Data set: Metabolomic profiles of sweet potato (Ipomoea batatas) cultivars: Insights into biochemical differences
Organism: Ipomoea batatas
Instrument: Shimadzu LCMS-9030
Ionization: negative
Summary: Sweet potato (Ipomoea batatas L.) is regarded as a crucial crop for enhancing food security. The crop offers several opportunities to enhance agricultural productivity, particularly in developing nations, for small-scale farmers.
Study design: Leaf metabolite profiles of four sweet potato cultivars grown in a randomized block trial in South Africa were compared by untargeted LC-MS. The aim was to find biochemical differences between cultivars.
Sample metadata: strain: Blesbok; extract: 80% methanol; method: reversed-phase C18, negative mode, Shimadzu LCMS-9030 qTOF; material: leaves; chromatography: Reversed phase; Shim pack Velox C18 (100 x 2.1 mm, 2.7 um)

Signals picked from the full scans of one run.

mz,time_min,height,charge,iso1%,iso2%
485.0960,2.71,9.4e2,-,-,-
126.9046,2.79,1.7e3,-,-,-
343.1030,2.80,3.3e3,-,-,-
485.1047,2.80,9.5e2,-,-,-
539.1110,2.81,9.7e2,-,-,-
503.1414,2.83,1.6e3,-,-,-
409.0757,2.85,2.5e3,1,22,-
484.1039,2.85,3.1e3,-,-,-
247.0221,2.89,2.0e3,-,-,-
359.0775,2.89,2.4e3,-,-,-
411.9892,2.90,3.5e3,1,25,-
577.0950,2.90,9.4e2,-,-,-
443.0581,2.91,1.7e3,-,-,-
353.1987,2.91,1.5e3,-,-,-
367.0654,2.91,3.0e3,1,28,-
134.0369,2.91,9.4e2,-,-,-
553.1140,2.91,1.1e3,-,-,-
376.0737,2.92,1.9e3,-,-,-
353.3840,2.92,9.1e2,-,-,-
353.2210,2.92,3.3e3,-,-,-
411.0469,2.92,2.0e3,-,-,-
717.1659,2.92,1.7e3,-,-,-
541.1177,2.93,2.5e3,1,40,-
553.1198,2.93,1.4e3,-,-,-
353.8006,2.93,1.2e3,-,-,-
422.0789,2.93,2.5e3,-,-,-
353.3027,2.93,9.4e2,-,-,-
437.0434,2.93,1.2e3,-,-,-
587.0455,2.93,1.1e3,-,-,-
533.1307,2.94,2.5e3,1,28,-
135.0060,2.94,1.6e3,-,-,-
353.6072,2.94,9.9e2,-,-,-
708.3690,2.94,2.4e3,-,-,-
708.3344,2.94,3.6e3,-,-,-
707.7385,2.94,9.5e2,-,-,-
391.0442,2.94,9.4e2,-,-,-
353.5591,2.95,1.5e3,-,-,-
353.9866,2.95,1.2e3,-,-,-
586.0427,2.95,3.3e3,-,-,-
191.1382,2.96,1.9e3,-,-,-
353.6221,2.96,9.4e2,-,-,-
353.6363,2.96,1.3e3,-,-,-
695.1843,2.96,3.8e3,-,-,-
473.0405,2.96,1.7e3,-,-,-
751.1489,2.96,1.6e3,-,-,-
709.1144,2.96,1.2e3,-,-,-
707.6483,2.96,1.0e3,-,-,-
709.0502,2.97,2.0e3,-,-,-
708.4064,2.97,1.2e3,-,-,-
515.1412,2.97,1.1e3,-,-,-
708.3911,2.97,3.2e3,-,-,-
707.4782,2.98,2.3e3,-,-,-
353.6969,2.98,1.6e3,-,-,-
707.6360,2.98,1.1e3,-,-,-
707.8658,2.98,1.4e3,-,-,-
355.2295,2.99,9.5e2,-,-,-
353.6565,2.99,2.1e3,-,-,-
707.8305,2.99,1.6e3,-,-,-
729.3430,2.99,1.2e3,-,-,-
707.7746,3.00,1.9e3,-,-,-
708.3910,3.00,3.1e3,-,-,-
696.1882,3.00,1.6e3,-,-,-
707.8975,3.00,1.5e3,-,-,-
707.6180,3.00,1.3e3,-,-,-
353.4158,3.00,1.5e3,-,-,-
707.4909,3.01,1.6e3,-,-,-
708.9006,3.01,3.1e3,-,-,-
708.4745,3.01,1.9e3,-,-,-
353.3628,3.01,1.6e3,-,-,-
708.6018,3.01,1.3e3,-,-,-
708.3179,3.01,2.5e3,-,-,-
353.5777,3.01,1.8e3,-,-,-
729.3053,3.02,2.2e3,-,-,-
354.3895,3.02,1.5e3,-,-,-
707.5214,3.02,1.3e3,3,128,-
391.0454,3.02,9.8e2,-,-,-
353.0054,3.02,3.0e3,-,-,-
708.1269,3.02,1.6e3,-,-,-
707.9531,3.02,1.4e3,-,-,-
191.1369,3.02,1.4e3,-,-,-
709.5574,3.03,1.6e3,-,-,-
707.8906,3.03,1.3e3,-,-,-
708.6713,3.03,9.5e2,-,-,-
354.0542,3.03,1.3e3,-,-,-
730.3219,3.03,9.9e2,-,-,-
354.0109,3.03,9.1e2,-,-,-
707.9203,3.04,2.0e3,-,-,-
707.8208,3.04,1.5e3,-,-,-
707.6381,3.04,1.4e3,-,-,-
191.1406,3.04,1.4e3,-,-,-
353.2774,3.05,1.2e3,-,-,-
708.4448,3.05,2.3e3,-,-,-
353.7225,3.05,1.8e3,-,-,-
353.6222,3.05,1.3e3,-,-,-
709.0883,3.05,1.0e3,-,-,-
707.9724,3.05,2.0e3,-,-,-
353.3628,3.05,1.8e3,-,-,-
465.0754,3.05,1.2e3,-,-,-
709.5463,3.06,1.3e3,-,-,-
354.7466,3.06,9.5e2,-,-,-
708.0818,3.06,2.3e3,-,-,-
729.3273,3.06,2.8e3,-,-,-
707.6795,3.07,2.5e3,-,-,-
707.5484,3.07,1.6e3,3,84,-
353.8549,3.07,1.1e3,-,-,-
353.6631,3.08,1.5e3,-,-,-
177.0190,3.08,1.1e3,-,-,-
708.1000,3.08,2.1e3,-,-,-
707.7397,3.08,1.8e3,1,51,-
353.9229,3.08,1.6e3,1,26,-
708.3131,3.09,3.2e3,-,-,-
389.0648,3.09,1.3e3,-,-,-
710.1355,3.09,1.1e3,-,-,-
495.9945,3.09,1.0e3,-,-,-
746.1420,3.09,1.5e3,-,-,-
857.2372,3.09,1.3e3,-,-,-
353.5541,3.10,2.2e3,-,-,-
353.3896,3.10,2.4e3,-,-,-
709.3429,3.10,2.4e3,-,-,-
762.1034,3.10,1.6e3,-,-,-
465.0721,3.10,1.0e3,-,-,-
352.9796,3.11,1.3e3,-,-,-
707.6474,3.11,1.8e3,3,149,-
354.0110,3.11,1.4e3,-,-,-
354.7887,3.11,1.0e3,-,-,-
353.7458,3.11,1.5e3,-,-,-
453.0584,3.11,1.1e3,-,-,-
702.1208,3.11,9.0e2,-,-,-
709.0554,3.12,3.0e3,-,-,-
708.0780,3.12,2.5e3,-,-,-
709.8169,3.12,1.0e3,2,75,-
353.9456,3.12,2.0e3,-,-,-
709.5338,3.12,1.5e3,-,-,-
354.0330,3.12,1.4e3,-,-,-
709.6243,3.12,1.4e3,-,-,-
354.5406,3.12,1.1e3,-,-,-
707.7645,3.12,1.0e3,-,-,-
353.4577,3.12,2.0e3,-,-,-
354.2551,3.12,1.4e3,-,-,-
353.4431,3.12,1.3e3,-,-,-
730.2944,3.12,1.1e3,-,-,-
192.0212,3.12,9.5e2,-,-,-
707.9991,3.13,3.1e3,-,-,-
709.3314,3.13,2.4e3,1,30,-
353.5782,3.13,2.4e3,-,-,-
353.8139,3.13,1.3e3,-,-,-
708.9342,3.13,2.4e3,-,-,-
354.5137,3.13,1.5e3,-,-,-
710.6852,3.13,9.3e2,-,-,-
708.5826,3.13,2.2e3,-,-,-
710.1372,3.13,1.7e3,-,-,-
193.0606,3.13,1.5e3,-,-,-
708.8660,3.14,3.6e3,-,-,-
353.3304,3.14,2.1e3,-,-,-
353.7654,3.14,2.0e3,-,-,-
353.5262,3.14,1.6e3,-,-,-
354.3257,3.14,1.4e3,-,-,-
710.0605,3.14,1.2e3,-,-,-
356.0981,3.15,2.8e3,-,-,-
707.9047,3.15,2.2e3,-,-,-
353.3048,3.15,1.7e3,-,-,-
710.0876,3.15,1.3e3,-,-,-
354.8401,3.15,1.1e3,-,-,-
707.6672,3.15,1.0e3,-,-,-
354.1685,3.15,1.0e3,-,-,-
708.4901,3.15,2.2e3,-,-,-
353.6995,3.15,2.0e3,-,-,-
744.6312,3.15,1.2e3,-,-,-
353.2886,3.15,1.2e3,-,-,-
710.3673,3.15,9.7e2,-,-,-
707.9613,3.15,2.2e3,-,-,-
354.4330,3.15,1.5e3,3,39,-
708.7074,3.15,1.3e3,-,-,-
730.3160,3.15,9.8e2,-,-,-
707.8756,3.16,2.2e3,-,-,-
354.2772,3.16,1.7e3,-,-,-
354.4106,3.16,1.5e3,-,-,-
354.4578,3.16,1.4e3,-,-,-
354.3447,3.16,1.9e3,-,-,-
353.9893,3.16,1.8e3,-,-,-
709.4923,3.16,1.7e3,2,71,-
325.0934,3.16,1.7e3,-,-,-
707.4302,3.16,1.3e3,-,-,-
709.7750,3.16,1.3e3,-,-,-
706.1732,3.16,2.6e3,-,-,-
707.9378,3.16,2.6e3,-,-,-
708.4595,3.16,2.1e3,-,-,-
709.5734,3.16,2.0e3,-,-,-
707.4905,3.16,1.5e3,-,-,-
707.5525,3.16,1.5e3,-,-,-
354.0562,3.16,1.4e3,-,-,-
707.8461,3.17,3.0e3,-,-,-
709.0875,3.17,2.2e3,-,-,-
353.6787,3.17,1.7e3,-,-,-
354.3661,3.17,1.7e3,-,-,-
354.6897,3.17,1.5e3,-,-,-
353.4294,3.17,1.4e3,-,-,-
354.4837,3.17,1.3e3,-,-,-
354.5648,3.17,1.1e3,-,-,-
353.5096,3.17,2.6e3,-,-,-
